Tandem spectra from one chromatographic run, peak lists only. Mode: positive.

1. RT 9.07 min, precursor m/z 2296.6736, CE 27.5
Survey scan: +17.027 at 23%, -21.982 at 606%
mz,intensity
184.0740,63
198.0899,13
575.5058,27
576.5103,6
597.4875,100
598.4920,19
721.4805,67
722.4816,14
780.5539,76
781.5582,21

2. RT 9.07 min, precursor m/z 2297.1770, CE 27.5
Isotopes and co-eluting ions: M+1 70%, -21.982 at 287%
mz,intensity
184.0739,65
198.0895,15
575.5046,22
576.5084,7
597.4872,100
598.4907,30
721.4806,60
722.4847,22
780.5543,78
781.5579,28

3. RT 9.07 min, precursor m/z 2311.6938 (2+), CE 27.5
mz,intensity
597.4882,51
598.4895,33
721.4805,52
722.4829,26
758.5728,40
759.5790,13
780.5553,100
781.5576,63
782.5668,17
806.5735,18

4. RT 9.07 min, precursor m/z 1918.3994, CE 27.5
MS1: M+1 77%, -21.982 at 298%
mz,intensity
146.9823,52
184.0740,55
198.0896,15
575.5057,23
597.4871,100
598.4910,35
721.4807,59
722.4846,23
780.5546,59
781.5575,27

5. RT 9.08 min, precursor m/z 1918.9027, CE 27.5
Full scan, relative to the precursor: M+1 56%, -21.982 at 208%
mz,intensity
146.9823,43
184.0739,100
198.0893,12
575.5038,22
597.4879,75
598.4902,36
721.4820,50
722.4824,22
780.5551,52
781.5569,30

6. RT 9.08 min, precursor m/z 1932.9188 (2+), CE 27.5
mz,intensity
597.4859,76
598.4908,47
721.4790,60
722.4804,49
758.5714,94
759.5770,37
780.5543,100
781.5551,84
782.5652,35
808.5859,28

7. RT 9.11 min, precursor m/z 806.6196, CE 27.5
mz,intensity
60.0812,1
86.0967,9
91.9498,2
125.0005,2
146.9822,15
184.0740,100
185.0776,2
601.5209,3
623.5032,7
747.4997,1

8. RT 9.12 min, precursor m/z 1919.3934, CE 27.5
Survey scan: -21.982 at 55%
mz,intensity
146.9822,36
184.0739,100
198.0895,12
575.5039,19
597.4865,65
598.4905,36
721.4809,35
722.4849,20
780.5543,45
781.5597,26

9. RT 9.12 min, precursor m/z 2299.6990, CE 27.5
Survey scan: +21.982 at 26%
mz,intensity
184.0739,100
198.0895,5
575.5075,4
597.4866,14
598.4911,9
721.4780,9
722.4785,4
758.5727,7
780.5545,12
781.5574,8

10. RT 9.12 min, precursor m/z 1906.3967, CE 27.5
mz,intensity
146.9822,10
184.0739,100
198.0899,6
502.3341,5
597.4879,29
598.4954,9
721.4799,17
722.4822,5
758.5681,10
780.5551,24

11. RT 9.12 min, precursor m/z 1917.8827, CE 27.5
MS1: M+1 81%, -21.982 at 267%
mz,intensity
146.9823,51
184.0736,17
198.0896,13
575.5057,25
597.4874,100
598.4922,26
721.4804,62
722.4852,22
780.5535,69
781.5569,24

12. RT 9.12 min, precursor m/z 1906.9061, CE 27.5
mz,intensity
146.9823,11
184.0739,100
198.0899,7
502.3303,6
597.4860,23
598.4897,8
721.4804,16
758.5696,6
780.5558,19
781.5568,6

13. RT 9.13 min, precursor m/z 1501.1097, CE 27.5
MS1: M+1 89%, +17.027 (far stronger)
mz,intensity
111.4094,4
122.2817,4
142.2935,4
165.3221,4
184.0739,100
300.0705,5
426.3740,6
491.9396,5

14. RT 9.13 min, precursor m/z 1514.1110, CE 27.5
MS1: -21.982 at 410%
mz,intensity
132.3263,3
184.0739,100
651.3858,4

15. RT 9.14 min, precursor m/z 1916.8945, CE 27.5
mz,intensity
146.9825,40
184.0737,37
198.0894,27
478.3350,24
479.3343,15
502.3327,17
575.5048,38
597.4871,100
721.4818,52
780.5563,60

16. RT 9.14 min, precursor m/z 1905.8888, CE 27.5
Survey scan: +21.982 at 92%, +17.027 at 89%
mz,intensity
146.9815,14
184.0739,100
575.5048,10
597.4869,29
622.4325,7
721.4816,19
758.5688,8
780.5507,33
1338.0352,8
1379.2141,8

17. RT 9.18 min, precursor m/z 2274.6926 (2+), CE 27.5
mz,intensity
404.3415,4
575.2167,5
758.5722,100
759.5800,26
772.5894,6
923.4150,4
1439.8772,5
1516.1528,20
1517.1237,18

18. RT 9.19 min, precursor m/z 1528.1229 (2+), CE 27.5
mz,intensity
478.3315,32
502.3311,71
575.5051,37
597.4880,84
721.4805,70
722.4841,33
758.5725,70
770.5715,39
780.5499,100
781.5568,50

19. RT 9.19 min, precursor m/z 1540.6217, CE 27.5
mz,intensity
125.0001,3
146.9821,3
184.0738,100
198.0895,3
597.4869,2
598.4888,1
758.5721,2
782.5696,2

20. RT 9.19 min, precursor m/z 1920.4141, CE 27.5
mz,intensity
146.9821,16
184.0739,100
198.0898,9
575.5067,7
597.4870,23
598.4892,15
721.4774,14
722.4818,9
780.5556,17
781.5602,11

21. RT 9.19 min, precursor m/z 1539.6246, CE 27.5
mz,intensity
146.9822,25
184.0739,100
575.5048,6
576.5083,4
597.4872,22
598.4904,16
721.4802,12
722.4849,8
780.5532,10
781.5571,8

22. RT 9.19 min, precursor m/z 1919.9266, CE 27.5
mz,intensity
146.9821,25
184.0738,100
198.0896,11
575.5037,8
597.4874,37
598.4894,19
721.4823,19
722.4755,10
780.5546,21
781.5537,13

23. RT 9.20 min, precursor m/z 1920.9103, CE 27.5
mz,intensity
146.9823,9
184.0739,100
198.0887,6
502.3315,6
597.4833,14
598.4891,8
721.4794,8
758.5674,6
780.5538,8
781.5540,7

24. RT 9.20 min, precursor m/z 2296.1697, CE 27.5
mz,intensity
184.0737,10
198.0891,14
575.5029,29
597.4866,100
597.5800,6
598.4911,9
721.4795,74
722.4888,7
780.5541,87
781.5594,9

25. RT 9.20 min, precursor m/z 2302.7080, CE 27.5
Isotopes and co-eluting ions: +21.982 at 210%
mz,intensity
184.0739,100
185.0772,8
186.0780,2
198.0891,4
597.4868,3
721.4829,3
758.5690,3
759.5762,4
781.5566,2
784.5885,2

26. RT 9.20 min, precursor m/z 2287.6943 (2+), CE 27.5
mz,intensity
597.4894,43
677.4813,26
721.4810,61
758.5720,100
759.5759,45
780.5548,73
781.5539,38
1120.8312,27
1757.7230,30
2411.7341,29

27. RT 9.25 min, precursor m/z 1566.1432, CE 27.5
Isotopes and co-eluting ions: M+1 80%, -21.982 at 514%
mz,intensity
125.0001,2
146.9822,5
184.0739,100
198.0893,3
597.4869,3
598.4896,2
623.5036,4
624.5065,3
782.5732,2
808.5800,2

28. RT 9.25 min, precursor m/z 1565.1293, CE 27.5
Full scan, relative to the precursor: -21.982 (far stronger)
mz,intensity
146.9822,100
184.0739,89
597.4874,75
598.4903,38
623.5028,79
624.5062,42
721.4799,37
747.4949,35
780.5535,32
806.5689,34

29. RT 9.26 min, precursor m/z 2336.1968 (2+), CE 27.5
mz,intensity
597.4869,61
598.4899,22
623.5029,67
721.4801,57
747.4958,49
748.5016,22
780.5532,100
781.5560,39
806.5695,92
807.5734,33

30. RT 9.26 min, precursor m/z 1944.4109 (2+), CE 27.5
mz,intensity
597.4871,75
598.4903,27
623.5029,58
721.4803,57
722.4830,27
747.4957,42
780.5536,100
781.5567,42
806.5695,61
807.5732,33

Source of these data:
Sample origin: Mus musculus
Instrument: Thermo Q Exactive Orbitrap
Study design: Mice on different diets (control, high-fat diet, linoleic acid-enriched diet) were treated with dimethyl fumarate or vehicle in an EAE model of multiple sclerosis. Plasma lipidomics tests how diet changes the response to dimethyl fumarate.
Run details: medium: linoleic acid-enriched diet; treatment: dimethyl fumarate; material: blood plasma; chromatography: Reversed phase; Thermo Acclaim C30 (150 x 2.1mm,3um); diet: LA
Project: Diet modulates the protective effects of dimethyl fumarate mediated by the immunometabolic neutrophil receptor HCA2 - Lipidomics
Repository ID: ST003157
